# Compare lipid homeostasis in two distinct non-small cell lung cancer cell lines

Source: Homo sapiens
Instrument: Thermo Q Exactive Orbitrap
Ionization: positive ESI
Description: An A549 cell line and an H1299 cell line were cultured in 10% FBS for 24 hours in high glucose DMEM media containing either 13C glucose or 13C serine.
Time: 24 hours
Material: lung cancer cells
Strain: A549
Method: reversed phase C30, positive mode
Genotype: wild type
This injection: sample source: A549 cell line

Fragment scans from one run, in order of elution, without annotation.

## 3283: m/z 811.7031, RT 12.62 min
59.9005 (2), 111.0915 (100), 166.8056 (3), 219.2664 (2), 233.7901 (3), 276.2894 (3), 306.1316 (2), 371.8250 (3), 484.5744 (3), 485.8351 (2), 626.3572 (3)

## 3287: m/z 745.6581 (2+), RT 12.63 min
66.6031 (10), 77.3491 (13), 81.6601 (11), 91.1036 (12), 105.0697 (37), 117.0700 (17), 124.1992 (11), 129.5023 (12), 131.0852 (16), 148.7732 (12), 272.0866 (11), 272.4707 (13), 384.3258 (100), 385.3288 (27), 401.3519 (83), 402.3544 (15), 665.5919 (24), 674.6525 (14)

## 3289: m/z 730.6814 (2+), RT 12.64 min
59.0494 (5), 105.0696 (50), 117.0699 (13), 122.0966 (8), 131.0853 (10), 171.3304 (6), 201.2576 (5), 246.6528 (5), 272.5127 (6), 288.7958 (5), 355.2987 (6), 384.3246 (64), 386.3407 (100), 401.3506 (29), 403.3678 (31), 658.1797 (5), 667.6089 (8), 698.3463 (7)

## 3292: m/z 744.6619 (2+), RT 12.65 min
77.2670 (15), 91.9915 (29), 103.0785 (15), 105.0698 (51), 122.0968 (18), 131.0851 (17), 137.0175 (14), 174.3337 (15), 212.5089 (19), 284.8752 (14), 306.3944 (18), 369.3693 (15), 382.3106 (41), 384.3247 (100), 399.3392 (21), 401.3516 (31), 417.3443 (28), 738.2314 (16)

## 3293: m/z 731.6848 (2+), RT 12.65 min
89.0509 (19), 105.0700 (63), 110.1999 (19), 150.0846 (17), 164.7818 (16), 168.8062 (17), 207.2463 (19), 333.4787 (17), 376.3528 (21), 384.3261 (41), 385.3279 (32), 386.3426 (100), 387.3435 (98), 404.3701 (44), 486.3297 (17), 499.2040 (17), 504.3948 (26), 733.7645 (18)

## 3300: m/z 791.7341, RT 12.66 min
66.8879 (2), 81.0271 (2), 91.9904 (4), 102.8840 (2), 111.0915 (100), 136.1692 (3), 272.9652 (3), 357.0302 (3), 400.6709 (3), 453.4547 (2), 698.7820 (3), 722.7928 (3)

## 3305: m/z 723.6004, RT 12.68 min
51.9394 (3), 55.0740 (3), 272.8714 (4), 338.3771 (4), 365.8412 (4), 418.1834 (4), 426.8570 (4), 600.5329 (4), 632.9983 (4), 643.2690 (4), 723.6003 (100)

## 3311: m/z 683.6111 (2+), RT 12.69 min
83.0854 (5), 100.1120 (67), 101.1091 (3), 101.1151 (18), 105.0697 (8), 117.0696 (5), 117.1386 (13), 131.0854 (5), 355.2988 (3), 364.3573 (14), 365.3602 (21), 366.3639 (14), 381.3832 (45), 382.3867 (100), 383.3898 (59), 384.3260 (30), 401.3511 (8), 647.6352 (100)

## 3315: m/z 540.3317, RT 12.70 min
64.0192 (79), 70.9686 (73), 223.9719 (81), 509.9774 (100)

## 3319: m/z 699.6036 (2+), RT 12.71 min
54.5974 (13), 57.9286 (17), 105.0698 (74), 131.0852 (22), 171.1178 (28), 179.2366 (17), 365.2910 (19), 382.3092 (65), 384.3263 (100), 391.4963 (19), 399.3359 (43), 401.3531 (44), 582.3760 (21), 674.4346 (24)

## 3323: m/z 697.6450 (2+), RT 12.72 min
61.3777 (11), 69.2065 (14), 76.1973 (12), 100.1121 (100), 121.1444 (14), 153.8410 (12), 158.2825 (14), 204.2514 (13), 223.1164 (12), 225.7915 (12), 364.3529 (23), 379.3687 (30), 381.3845 (81), 397.3782 (46), 569.9963 (16), 643.6115 (34), 655.2070 (14), 714.8155 (15)

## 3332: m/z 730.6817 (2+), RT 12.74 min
59.0492 (6), 60.2990 (4), 71.5284 (6), 89.9278 (4), 105.0698 (43), 117.0697 (9), 131.0852 (10), 148.0717 (5), 176.4164 (5), 252.7859 (4), 338.8571 (5), 362.8201 (5), 384.3256 (55), 386.3412 (100), 401.3514 (30), 403.3677 (25), 483.5164 (5), 667.6141 (7)

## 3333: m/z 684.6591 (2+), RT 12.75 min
53.8684 (12), 69.3420 (11), 77.4423 (12), 100.1120 (65), 101.1153 (25), 108.7116 (11), 126.3305 (11), 137.5159 (11), 138.5747 (11), 365.3587 (29), 366.3639 (19), 381.3824 (26), 382.3864 (65), 383.3880 (63), 384.3939 (45), 385.3295 (20), 585.8443 (14), 648.6382 (100)

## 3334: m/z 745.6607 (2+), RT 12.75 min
52.0620 (27), 55.7007 (27), 55.8918 (25), 56.6215 (25), 75.5580 (36), 76.6617 (29), 77.4833 (30), 77.5166 (35), 92.5649 (28), 94.1563 (30), 105.0699 (78), 131.0855 (45), 166.6794 (33), 384.3257 (84), 385.3297 (48), 401.3546 (100), 441.8425 (34)

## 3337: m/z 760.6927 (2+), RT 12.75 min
54.7323 (7), 59.0605 (8), 60.0809 (8), 73.6022 (7), 75.4859 (7), 102.4707 (7), 105.0699 (25), 117.0698 (10), 131.0852 (10), 341.5272 (10), 384.3256 (100), 401.3534 (70), 617.0578 (9), 665.5945 (15), 711.8783 (11)

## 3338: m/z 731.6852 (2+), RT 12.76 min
59.0492 (23), 91.9987 (25), 97.4072 (16), 105.0698 (59), 107.5064 (14), 122.0957 (16), 126.3365 (17), 172.8171 (16), 174.5506 (15), 174.6724 (15), 354.8923 (17), 384.3253 (36), 385.3275 (56), 386.3410 (92), 387.3449 (100), 402.3551 (30), 403.3634 (19), 404.3724 (25)

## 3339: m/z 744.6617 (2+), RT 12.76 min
63.9173 (12), 75.2655 (13), 79.7639 (12), 86.1660 (14), 91.9909 (14), 105.0698 (39), 237.6561 (15), 242.1741 (14), 272.5586 (15), 355.8884 (16), 382.3091 (38), 384.3253 (100), 399.3376 (48), 401.3521 (33), 417.3471 (16), 634.4909 (18), 663.5851 (23), 743.0626 (17)

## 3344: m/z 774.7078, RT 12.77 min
74.0964 (100), 235.1816 (21), 272.7163 (28), 274.1332 (21), 356.3094 (23), 384.3249 (45), 473.3635 (23)

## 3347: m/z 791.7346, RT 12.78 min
56.2670 (2), 62.8791 (2), 65.1763 (2), 65.6352 (2), 91.9911 (2), 111.0916 (100), 156.9670 (2)

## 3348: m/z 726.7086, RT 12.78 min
79.9823 (4), 100.1119 (40), 133.0879 (5), 145.9996 (4), 364.3568 (24), 381.3831 (100), 381.4313 (8), 415.8181 (4), 446.3511 (4), 483.5507 (5), 645.6287 (63)

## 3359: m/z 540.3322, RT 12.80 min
60.4807 (72), 73.1717 (90), 88.9587 (100), 126.7527 (87), 174.3517 (94), 209.1333 (94)

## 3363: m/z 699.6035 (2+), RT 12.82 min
53.9118 (11), 54.6579 (12), 61.6821 (12), 77.9783 (12), 91.0128 (16), 97.2507 (14), 105.0699 (47), 117.0699 (16), 117.4378 (13), 128.1781 (16), 131.0860 (24), 159.0065 (14), 277.4374 (17), 355.3003 (21), 382.3093 (68), 384.3258 (100), 399.3358 (43), 401.3514 (60)

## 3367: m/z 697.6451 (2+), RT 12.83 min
62.7418 (12), 69.9007 (14), 89.6612 (14), 94.3948 (18), 100.1121 (95), 169.2282 (15), 185.8779 (18), 200.9210 (15), 235.8977 (14), 265.0324 (20), 364.3557 (32), 376.2068 (18), 379.3665 (48), 381.3843 (100), 397.3781 (57), 412.7849 (16), 643.6080 (27), 661.6189 (61)

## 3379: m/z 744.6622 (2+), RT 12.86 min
69.8938 (14), 77.6219 (15), 84.2817 (15), 88.7498 (16), 105.0697 (61), 116.4915 (16), 137.0963 (17), 174.5337 (20), 181.0309 (18), 201.1626 (20), 215.2730 (18), 237.1186 (17), 355.2999 (25), 382.3111 (46), 384.3252 (100), 399.3368 (47), 401.3512 (63), 663.5789 (49)

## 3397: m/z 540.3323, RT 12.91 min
63.7240 (65), 71.0747 (88), 74.5052 (68), 75.3956 (78), 99.1469 (78), 292.4592 (100)

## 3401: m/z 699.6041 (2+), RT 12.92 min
61.6667 (12), 67.3449 (12), 105.0701 (37), 117.0699 (20), 131.0857 (34), 145.1006 (16), 187.1478 (17), 274.3681 (13), 355.2969 (16), 367.1778 (13), 369.5588 (14), 382.3089 (52), 384.3266 (100), 399.3366 (37), 401.3531 (31), 450.6093 (14), 489.0605 (17), 642.5793 (15)

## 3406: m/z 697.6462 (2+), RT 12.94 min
59.9033 (13), 61.3317 (13), 61.4248 (13), 61.4556 (16), 65.6389 (15), 82.6673 (16), 100.1121 (89), 105.0590 (15), 117.1386 (34), 187.6385 (14), 271.5939 (19), 344.7974 (17), 364.3571 (39), 379.3675 (44), 381.3827 (100), 397.3775 (71), 643.6121 (40), 661.6204 (50)

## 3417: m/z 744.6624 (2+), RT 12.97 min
65.0912 (15), 68.0043 (15), 79.1158 (14), 105.0700 (38), 129.6072 (16), 131.0856 (24), 137.1375 (14), 143.0846 (17), 152.7761 (14), 182.3116 (16), 223.1450 (16), 382.3091 (64), 384.3253 (100), 398.0257 (17), 399.3361 (67), 401.3515 (53), 441.9850 (21), 483.0413 (17)

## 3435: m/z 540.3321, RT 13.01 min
56.3272 (51), 64.1327 (47), 67.7966 (46), 71.6073 (58), 90.6614 (54), 91.9919 (100), 117.4449 (56), 235.1213 (67)

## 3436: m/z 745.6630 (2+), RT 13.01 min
52.0584 (17), 59.0491 (24), 61.5149 (16), 62.5212 (20), 70.7833 (21), 70.8856 (19), 92.8124 (21), 105.0698 (45), 161.9833 (21), 384.3253 (100), 385.3287 (43), 386.2913 (23), 399.3354 (38), 400.3403 (30), 401.3541 (40), 402.3576 (28), 483.3909 (26)

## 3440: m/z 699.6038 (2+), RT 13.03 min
59.5447 (11), 60.4004 (12), 78.0903 (11), 91.9912 (27), 105.0698 (45), 131.0854 (32), 184.9554 (14), 187.1467 (14), 189.9684 (13), 199.8939 (13), 209.6121 (14), 218.6789 (15), 309.6524 (13), 382.3089 (47), 384.3247 (100), 399.3366 (35), 401.3520 (39), 478.5027 (13)

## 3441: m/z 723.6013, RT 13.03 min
59.8913 (13), 91.9910 (27), 104.9852 (18), 149.0632 (15), 244.7929 (16), 723.5959 (100)

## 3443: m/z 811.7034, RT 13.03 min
82.9547 (3), 95.8786 (3), 111.0915 (100), 136.8552 (4), 373.0464 (4), 539.8252 (4)

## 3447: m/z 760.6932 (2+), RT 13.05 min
59.0605 (7), 62.1742 (6), 78.2248 (7), 91.9976 (15), 105.0698 (21), 131.0851 (13), 218.7027 (7), 232.1093 (6), 256.2237 (7), 282.4689 (7), 355.2993 (12), 384.3255 (100), 401.3529 (52), 454.9695 (7), 631.8041 (7), 665.5964 (20)

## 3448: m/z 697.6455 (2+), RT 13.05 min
77.2128 (20), 91.4415 (22), 95.9749 (22), 100.1120 (100), 117.1380 (25), 143.7359 (21), 257.8928 (22), 292.5038 (21), 321.1054 (25), 339.4606 (22), 379.3681 (41), 381.3829 (80), 397.3761 (67), 410.3311 (22), 425.7289 (24), 486.3316 (23), 643.6109 (52), 661.6253 (46)

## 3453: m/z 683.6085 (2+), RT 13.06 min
95.4768 (10), 100.1121 (35), 101.1154 (11), 105.0700 (20), 109.1833 (11), 131.0855 (18), 144.0325 (10), 168.7729 (11), 218.3108 (12), 288.0631 (11), 355.2990 (17), 381.3842 (18), 382.3860 (58), 383.3893 (42), 384.3264 (100), 401.3546 (15), 647.6313 (53), 654.0344 (11)

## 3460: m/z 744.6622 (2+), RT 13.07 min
91.9909 (19), 105.0699 (46), 115.7859 (11), 129.1474 (12), 131.0854 (26), 196.7949 (12), 196.8124 (12), 201.7347 (11), 262.3534 (12), 283.4248 (12), 355.3002 (16), 382.3081 (50), 384.3240 (100), 399.3344 (50), 400.3229 (15), 401.3504 (49), 505.5583 (13), 663.5767 (17)

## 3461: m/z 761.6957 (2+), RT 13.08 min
80.2505 (16), 91.6105 (16), 91.9978 (34), 96.7494 (19), 105.0702 (31), 116.7784 (16), 118.1160 (17), 122.9535 (17), 144.9382 (17), 196.7375 (18), 272.1970 (20), 356.3088 (20), 384.3261 (96), 385.3277 (100), 401.3513 (33), 402.3543 (30), 642.0966 (17), 666.6021 (38)

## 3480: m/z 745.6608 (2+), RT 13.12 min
59.0493 (28), 66.4743 (12), 105.0697 (30), 131.0857 (16), 131.8590 (16), 211.0740 (17), 355.2955 (18), 356.2961 (16), 383.3093 (19), 384.3272 (100), 385.3288 (29), 401.3523 (49), 402.3523 (32), 440.3648 (17), 501.7303 (15), 530.9451 (16), 562.9426 (17), 779.9346 (22)

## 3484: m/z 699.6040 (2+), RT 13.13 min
57.8806 (10), 58.0594 (12), 70.3183 (15), 77.4540 (12), 92.1608 (13), 105.0699 (75), 105.0760 (13), 105.9841 (13), 117.0695 (21), 131.0853 (21), 143.0855 (20), 355.2997 (16), 382.3117 (62), 384.3264 (100), 399.3353 (48), 401.3521 (54), 613.7138 (15), 663.5853 (19)

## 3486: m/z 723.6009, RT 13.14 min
59.0491 (6), 173.0635 (6), 199.9017 (6), 250.9887 (6), 288.2557 (6), 313.0498 (7), 462.6564 (7), 542.2134 (7), 665.2631 (7), 723.5998 (100)

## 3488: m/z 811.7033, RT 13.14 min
80.0213 (2), 81.0954 (3), 108.1104 (3), 111.0916 (100), 233.1134 (3), 272.9724 (3), 595.4738 (3)

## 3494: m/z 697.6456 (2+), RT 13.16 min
64.8085 (13), 66.6819 (12), 77.7567 (13), 82.5734 (13), 91.6909 (16), 91.9907 (14), 95.1321 (16), 100.1120 (100), 304.7091 (18), 364.3567 (36), 374.9187 (19), 379.3688 (45), 381.3848 (94), 397.3755 (34), 440.5822 (19), 587.6666 (18), 643.6107 (34), 661.6227 (30)

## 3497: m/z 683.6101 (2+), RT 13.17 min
91.9915 (5), 100.1119 (52), 101.1155 (17), 105.0698 (16), 117.0696 (10), 117.1387 (8), 131.0851 (8), 145.1011 (5), 355.2984 (7), 364.3566 (8), 365.3596 (22), 366.3616 (19), 381.3842 (36), 382.3866 (100), 383.3903 (59), 384.3252 (50), 401.3521 (17), 647.6360 (87)

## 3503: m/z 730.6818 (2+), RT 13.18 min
59.0494 (7), 105.0698 (43), 117.0697 (8), 122.0962 (6), 123.7668 (3), 131.0855 (13), 145.1010 (5), 198.4652 (3), 258.0308 (4), 355.2984 (9), 384.3254 (52), 386.3410 (100), 401.3520 (22), 403.3696 (26), 458.4105 (3), 467.1841 (3), 667.6100 (6), 692.1400 (4)

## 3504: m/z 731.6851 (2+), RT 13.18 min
105.0696 (57), 117.0694 (25), 122.0961 (17), 131.0853 (14), 270.9838 (13), 338.0965 (13), 384.3244 (49), 385.3292 (73), 386.3390 (69), 387.3444 (100), 401.3529 (18), 402.3535 (32), 403.3669 (25), 404.3708 (29), 415.0965 (13), 586.1851 (13), 668.6112 (16), 761.5998 (13)

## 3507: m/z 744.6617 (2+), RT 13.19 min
59.0492 (19), 100.4549 (13), 102.9065 (13), 105.0697 (55), 117.0702 (19), 173.9381 (15), 244.5455 (15), 272.3562 (13), 285.0715 (13), 382.3104 (55), 384.3270 (100), 386.3411 (15), 399.3358 (39), 401.3488 (32), 584.1265 (13), 585.8610 (14), 632.3687 (15), 663.5793 (31)

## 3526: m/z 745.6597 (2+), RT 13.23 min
52.1166 (12), 57.8373 (13), 59.0494 (16), 91.9979 (30), 98.9357 (16), 105.0694 (34), 113.2383 (15), 131.0850 (32), 131.9787 (14), 384.3255 (100), 385.3272 (21), 400.3419 (19), 401.3536 (100), 426.9217 (15), 511.4153 (17), 665.6014 (20)

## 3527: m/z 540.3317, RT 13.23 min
52.0449 (80), 75.9546 (87), 128.0124 (97), 236.9043 (99), 272.7254 (94), 310.2213 (100)

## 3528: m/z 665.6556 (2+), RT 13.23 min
59.0492 (17), 68.1257 (16), 90.8970 (14), 91.9982 (28), 100.1118 (100), 117.1386 (33), 124.0137 (16), 295.9838 (16), 300.8720 (15), 343.0181 (17), 355.3002 (18), 364.3576 (22), 366.3729 (16), 381.3817 (97), 383.3980 (86), 384.3248 (45), 550.0503 (18), 647.6418 (58)

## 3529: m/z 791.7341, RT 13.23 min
111.0916 (100), 355.1076 (4), 474.7029 (4), 548.8731 (5)

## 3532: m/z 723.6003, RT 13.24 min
51.7490 (3), 53.1604 (4), 59.0492 (7), 59.2717 (4), 60.2752 (4), 98.2881 (5), 131.5884 (5), 138.7785 (6), 283.6223 (5), 356.2273 (5), 723.5997 (100)

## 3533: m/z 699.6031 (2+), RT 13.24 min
89.2719 (11), 91.9911 (15), 105.0698 (53), 115.4265 (10), 117.0696 (17), 131.0855 (24), 176.7310 (10), 234.1138 (11), 245.8361 (11), 280.9488 (11), 341.9248 (12), 374.6482 (14), 382.3107 (44), 384.3250 (100), 399.3370 (34), 401.3512 (24), 417.3453 (13), 679.7330 (14)

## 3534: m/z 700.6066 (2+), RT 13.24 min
59.9186 (32), 60.2168 (34), 62.1994 (33), 62.3830 (36), 66.5865 (28), 78.8947 (33), 90.8748 (31), 93.3754 (33), 105.0696 (100), 117.0703 (52), 161.1194 (38), 189.8380 (42), 225.2620 (35), 382.3106 (50), 383.3138 (69), 384.3239 (63), 385.3289 (77), 551.4520 (39)

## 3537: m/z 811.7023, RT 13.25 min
73.1028 (3), 88.9456 (2), 111.0915 (100), 131.0885 (3), 263.8433 (3), 343.3971 (3), 441.4717 (3)

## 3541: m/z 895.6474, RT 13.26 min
64.0319 (5), 110.1006 (7), 116.9680 (35), 195.0359 (100), 311.1550 (8), 313.1483 (8), 417.1569 (8), 560.7313 (8)

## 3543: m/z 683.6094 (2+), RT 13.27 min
100.1119 (58), 101.1152 (25), 105.0697 (10), 117.0698 (6), 117.1387 (13), 131.0854 (8), 355.2989 (11), 364.3564 (9), 365.3596 (23), 366.3630 (16), 381.3837 (39), 382.3865 (90), 383.3889 (59), 384.3257 (54), 401.3509 (16), 647.6356 (100), 696.1194 (4), 697.2023 (4)

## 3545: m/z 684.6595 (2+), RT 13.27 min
88.7013 (18), 96.3359 (19), 100.1121 (38), 105.0699 (38), 117.1387 (23), 131.0853 (37), 137.6044 (21), 139.3982 (18), 311.1072 (24), 330.3625 (24), 366.3640 (23), 382.3862 (82), 383.3893 (90), 384.3249 (84), 384.3938 (51), 385.3297 (100), 572.4612 (24), 648.6427 (93)

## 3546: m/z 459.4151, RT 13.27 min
55.6325 (91), 79.8130 (84), 106.2439 (94), 125.0606 (100), 330.2641 (96), 433.2415 (100)

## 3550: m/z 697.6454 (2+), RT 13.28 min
91.9974 (19), 100.1118 (93), 112.6873 (19), 117.1383 (20), 144.2186 (19), 148.9048 (18), 212.2189 (19), 234.6424 (20), 273.7647 (22), 292.5761 (20), 295.6615 (19), 364.3570 (21), 379.3703 (36), 381.3827 (100), 397.3780 (51), 417.8042 (19), 643.6093 (54), 661.6174 (54)

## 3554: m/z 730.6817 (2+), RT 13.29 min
59.0492 (4), 105.0697 (35), 117.0698 (8), 122.0959 (3), 127.6819 (4), 131.0853 (8), 355.2993 (6), 355.5032 (4), 355.7096 (4), 384.3257 (57), 386.3409 (100), 389.0242 (3), 401.3530 (22), 403.3669 (24), 413.6414 (4), 432.7142 (4), 487.2386 (4), 667.6074 (7)

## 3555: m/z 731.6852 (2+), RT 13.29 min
68.4174 (12), 71.7294 (11), 86.0601 (10), 103.2452 (11), 105.0698 (58), 106.0727 (11), 175.6689 (11), 272.7215 (13), 353.2306 (11), 355.2998 (16), 384.3254 (44), 385.3281 (70), 386.3410 (100), 387.3435 (85), 401.3521 (22), 402.3558 (20), 404.3727 (23), 668.6144 (19)

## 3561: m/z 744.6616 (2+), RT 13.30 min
105.0696 (53), 117.0696 (14), 122.0966 (18), 131.0846 (20), 143.0848 (12), 313.7440 (16), 355.3019 (15), 367.2972 (11), 370.1656 (14), 382.3098 (36), 384.3257 (100), 386.3398 (17), 399.3380 (29), 400.3198 (22), 401.3515 (36), 417.3467 (18), 663.5837 (15), 681.5865 (19)

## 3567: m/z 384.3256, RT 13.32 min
57.0701 (69), 59.0495 (49), 65.0384 (35), 69.0907 (46), 73.0285 (100), 103.0749 (82), 328.8629 (57), 384.3277 (76)

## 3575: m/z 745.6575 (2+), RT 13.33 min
59.0491 (9), 95.4480 (7), 105.0698 (27), 115.0739 (6), 117.0696 (17), 131.0854 (14), 159.0657 (7), 174.5894 (7), 179.9889 (7), 351.5874 (7), 355.2994 (7), 384.3262 (100), 385.3286 (13), 401.3519 (52), 402.3518 (10), 665.5902 (15), 697.1734 (7), 778.5770 (7)

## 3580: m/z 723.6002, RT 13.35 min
51.0641 (2), 59.0493 (3), 76.9406 (2), 91.9911 (2), 723.5994 (100)

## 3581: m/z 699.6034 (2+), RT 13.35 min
68.1929 (9), 79.9518 (8), 91.9979 (18), 105.0698 (75), 117.0700 (17), 121.1397 (10), 122.0965 (9), 131.0857 (28), 143.0853 (12), 143.6737 (9), 145.1017 (9), 382.3102 (41), 384.3250 (100), 399.3353 (31), 400.3211 (23), 401.3531 (24), 412.8438 (10), 417.3490 (19)

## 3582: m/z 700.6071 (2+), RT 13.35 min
60.1651 (33), 64.5905 (33), 74.3097 (34), 79.8721 (34), 84.7114 (42), 88.0807 (45), 93.7751 (32), 105.0701 (100), 111.8377 (37), 118.0461 (39), 122.8952 (33), 131.0857 (41), 242.2523 (39), 244.2264 (42), 384.3257 (99), 385.3274 (46), 576.3329 (45), 650.6394 (42)

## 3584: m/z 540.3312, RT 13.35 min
54.4638 (79), 68.8850 (81), 79.0617 (73), 99.2776 (72), 99.8292 (86), 102.7558 (91), 127.4802 (88), 140.3276 (82), 194.4898 (86), 218.2082 (100), 302.4027 (92)

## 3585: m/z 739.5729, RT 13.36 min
61.0883 (18), 83.9432 (22), 107.9413 (23), 136.0818 (18), 137.0904 (20), 395.0659 (25), 449.4589 (26), 505.2213 (23), 560.6536 (23), 623.3270 (25), 739.5760 (100)

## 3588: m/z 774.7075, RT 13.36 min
69.8987 (2), 74.0963 (100), 75.0251 (3), 94.9318 (3), 105.0703 (3), 123.9720 (3), 144.1685 (4), 257.3154 (3), 384.3258 (14), 401.3514 (10), 412.3556 (8), 429.3847 (3), 455.1284 (3)

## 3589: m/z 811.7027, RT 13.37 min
70.0651 (3), 111.0915 (100), 141.0672 (2), 186.1746 (2), 233.8470 (2), 582.0757 (2), 718.5611 (2)

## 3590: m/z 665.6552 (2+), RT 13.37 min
100.1119 (74), 105.0697 (49), 117.0696 (46), 117.1383 (15), 131.0855 (29), 205.8954 (17), 208.7522 (16), 229.1959 (14), 352.9002 (17), 355.3001 (20), 364.3566 (22), 381.3841 (100), 383.3983 (83), 384.3245 (95), 401.3491 (18), 421.6364 (14), 512.4162 (16), 647.6434 (59)

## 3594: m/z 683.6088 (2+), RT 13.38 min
91.9907 (4), 100.1119 (61), 101.1155 (18), 105.0696 (14), 117.0695 (11), 117.1384 (12), 131.0852 (14), 145.1012 (5), 355.2996 (7), 364.3555 (12), 365.3606 (23), 366.3634 (13), 381.3833 (46), 382.3868 (88), 383.3904 (65), 384.3257 (59), 401.3523 (23), 647.6348 (100)
